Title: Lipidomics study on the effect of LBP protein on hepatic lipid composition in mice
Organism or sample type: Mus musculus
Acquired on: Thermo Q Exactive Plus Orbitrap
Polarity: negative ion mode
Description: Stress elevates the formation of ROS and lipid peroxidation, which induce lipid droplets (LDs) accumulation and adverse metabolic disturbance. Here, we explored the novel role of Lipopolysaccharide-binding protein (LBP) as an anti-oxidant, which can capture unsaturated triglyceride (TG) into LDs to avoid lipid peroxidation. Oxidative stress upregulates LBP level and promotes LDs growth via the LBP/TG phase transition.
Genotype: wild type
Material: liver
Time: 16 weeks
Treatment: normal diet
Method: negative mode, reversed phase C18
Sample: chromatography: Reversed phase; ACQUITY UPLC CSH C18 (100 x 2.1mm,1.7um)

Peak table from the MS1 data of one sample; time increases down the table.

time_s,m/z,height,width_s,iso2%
1129,273.1325,4.8e4,123,-
1129,233.9128,4.6e4,98,-
1130,352.8512,7.7e4,130,-
1130,349.8438,4.6e4,33,-
1130,253.1791,3.8e4,42,-
1132,415.0394,1.8e5,142,-
1132,512.1630,1.8e5,155,-
1132,350.1230,1.3e5,183,-
1132,334.7556,7.8e4,109,-
1132,256.9376,4.3e4,61,-
1133,516.1858,4.0e4,22,-
1133,267.1502,3.9e4,126,-
1135,241.9445,1.9e5,157,-
1135,204.9785,5.2e4,160,-
1135,292.0425,4.9e4,102,-
1135,587.0411,4.2e4,30,-
1135,327.2518,3.7e4,62,-
1135,520.0652,3.6e4,16,-
1136,496.0992,2.5e5,102,-
1136,381.0626,4.6e4,120,-
1137,220.8123,6.8e4,8,-
1137,606.1917,5.1e4,66,-
1139,323.1042,2.4e5,147,-
1139,299.8640,2.2e5,101,-
1139,354.9115,8.8e4,138,-
1139,218.8151,8.3e4,48,-
1139,505.1337,7.8e4,114,-
1139,313.8363,6.5e4,91,-
1139,369.9045,3.7e4,16,-
1140,297.8670,2.2e5,124,-
1140,321.8539,1.6e5,131,-
1140,348.8760,5.9e4,45,-
1140,253.9994,5.4e4,124,-
1140,389.8410,5.4e4,130,-
1140,244.8932,4.7e4,26,-
1140,223.8374,3.9e4,26,-
1140,234.1561,3.8e4,16,-
1141,452.0786,3.9e4,29,-
1143,301.5420,5.6e4,64,-
1143,227.1633,4.6e4,121,-
1143,266.0192,4.2e4,76,-
1144,214.9526,5.7e4,32,-
1144,243.0855,5.0e4,65,-
1144,401.9223,4.4e4,19,-
1144,442.8522,4.0e4,28,-
1144,284.1929,3.9e4,26,-
1144,265.1545,3.6e4,15,-
1146,301.8609,7.8e4,101,-
1146,399.8697,7.1e4,108,-
1146,383.6737,5.3e4,83,-
1146,436.8175,5.1e4,87,-
1146,200.9382,4.5e4,176,-
1146,458.3177,4.3e4,51,-
1146,318.9349,4.3e4,96,-
1146,438.8145,4.1e4,14,-
1146,253.1425,4.0e4,8,-
1146,535.7885,3.7e4,22,-
1147,331.8827,2.1e5,137,-
1147,204.9386,1.3e5,271,-
1147,325.1011,9.9e4,132,-
1147,735.4506,5.4e4,119,-
1147,495.3003,4.9e4,138,-
1147,358.7372,3.6e4,15,-
1148,504.1312,2.6e5,141,-
1148,263.8875,1.2e5,124,-
1148,746.4828,8.2e4,126,-
1148,604.1926,4.3e4,14,-
1148,272.0940,4.3e4,77,-
1148,223.8991,4.2e4,11,-
1148,470.1250,3.8e4,65,-
1148,805.6190,3.7e4,14,-
1150,505.3292,2.0e5,222,-
1150,473.6115,1.8e5,44,-
1150,584.0414,1.6e5,116,-
1150,586.0384,1.5e5,86,-
1150,534.1523,1.1e5,87,-
1150,297.7732,9.0e4,108,-
1150,389.8022,6.8e4,33,-
1150,402.6857,6.1e4,56,-
1150,214.9923,5.7e4,15,-
1150,325.1821,5.5e4,137,-
1150,391.7991,5.4e4,63,-
1150,310.9031,4.3e4,134,-
1150,516.1859,4.3e4,45,-
1150,377.6842,3.7e4,16,-
1151,316.9069,6.2e4,116,-
1151,310.7508,4.6e4,38,-
1151,203.0906,3.8e4,26,-
1151,295.1893,3.6e4,28,-
1151,324.9247,3.6e4,49,-
1152,215.0270,5.1e4,7,-
1152,205.0236,4.7e4,99,-
1152,484.8317,4.5e4,45,-
1152,254.8154,4.4e4,40,-
1152,282.2500,3.9e4,17,-
1152,439.7812,3.9e4,16,-
1152,307.9344,3.8e4,44,-
1154,261.8906,1.7e5,139,-
1154,420.8382,7.7e4,116,-
1154,269.1739,6.2e4,76,-
1154,355.9353,5.1e4,112,-
1154,288.8993,3.7e4,15,-
1155,205.8378,2.4e5,123,-
1155,356.9083,7.6e4,116,-
1155,243.1946,5.5e4,184,-
1155,526.2150,5.0e4,78,-
1156,298.8526,2.1e5,161,-
1156,207.8680,3.8e4,41,-
1158,327.9532,5.1e4,149,-
1158,341.1944,4.1e4,46,-
1159,213.0134,7.9e4,55,-
1159,554.2099,7.3e4,72,-
1159,515.1117,6.8e4,74,-
1159,406.8148,4.6e4,153,-
1159,283.2258,4.3e4,55,-
1159,499.3259,4.0e4,42,-
1159,418.0688,4.0e4,40,-
1159,312.8685,4.0e4,65,-
1159,371.7946,3.9e4,64,-
1159,497.1642,3.8e4,76,-
1161,281.9480,8.2e4,180,-
1161,486.3485,7.6e4,95,-
1161,317.9244,6.1e4,132,-
1162,416.0717,4.9e4,82,-
1162,242.8962,4.8e4,93,-
1162,513.3762,4.6e4,78,-
1162,225.1475,4.4e4,96,-
1162,574.1739,3.6e4,10,-
1163,518.1825,5.2e4,119,-
1163,245.1012,4.5e4,109,-
1163,417.2098,4.0e4,14,-
1166,207.0644,9.0e4,250,-
1166,201.9390,8.4e4,217,-
1166,287.1115,4.2e4,37,-
1166,271.1532,3.9e4,49,-
1166,349.8437,3.7e4,33,-
1167,221.8868,1.8e5,116,-
1167,221.9008,9.0e4,114,-
1167,252.9144,4.6e4,142,-
1167,223.8987,4.2e4,10,-
1167,268.7991,3.8e4,37,-
1167,565.8316,3.8e4,6,-
1169,219.8898,1.7e5,123,-
1169,214.9872,4.2e4,27,-
1169,626.0883,4.0e4,31,-
1169,354.8464,4.0e4,14,-
1169,269.1376,3.9e4,35,-
1170,536.1496,1.2e5,45,-
1170,297.2049,5.5e4,87,-
1170,349.9426,4.3e4,71,-
1170,418.0379,4.0e4,42,-
1171,368.8871,3.7e4,18,-
1173,527.3553,5.9e4,196,-
1173,275.1481,3.6e4,53,-
1174,391.8686,4.3e4,75,-
1174,262.1358,4.0e4,37,-
1174,221.0800,3.9e4,30,-
1175,318.7351,1.3e5,11,-
1175,546.1783,9.1e4,50,-
1175,499.8274,6.8e4,98,-
1175,217.1061,5.8e4,54,-
1175,596.1610,4.3e4,75,-
1175,594.0702,4.2e4,77,-
1175,331.1739,4.0e4,22,-
1177,231.9159,2.3e5,133,-
1177,608.1895,4.5e4,97,-
1177,359.9713,3.8e4,34,-
1178,513.3397,6.1e4,64,-
1178,217.9963,4.8e4,65,-
1178,249.1476,4.4e4,53,-
1180,308.9058,5.9e4,128,-
1180,320.8365,5.0e4,195,-
1180,545.1834,4.6e4,79,-
1181,309.8927,7.4e4,127,-
1181,223.8839,7.3e4,113,-
1181,297.1686,6.0e4,82,-
1181,214.9525,5.2e4,29,-
1181,380.7916,4.1e4,52,-
1182,227.8924,1.1e5,142,-
1182,307.8020,4.3e4,119,-
1182,223.8989,4.0e4,10,-
1182,259.1168,3.6e4,24,-
1182,404.9193,3.5e4,74,-
1184,594.9599,9.4e4,82,-
1184,341.9198,9.3e4,123,-
1184,544.9629,5.6e4,45,-
1184,391.0914,5.5e4,76,-
1184,446.9029,4.0e4,10,-
1184,675.9764,3.7e4,12,-
1185,242.1743,1.1e5,176,-
1185,207.8680,3.7e4,42,-
1185,245.1011,3.6e4,23,-
1186,221.0229,1.3e5,254,-
1186,503.1371,1.0e5,130,-
1186,381.8233,9.3e4,139,-
1186,313.8223,6.1e4,33,-
1186,429.1482,4.3e4,19,-
1186,431.2260,4.1e4,10,-
1186,499.3260,3.6e4,15,-
1186,251.9806,3.6e4,29,-
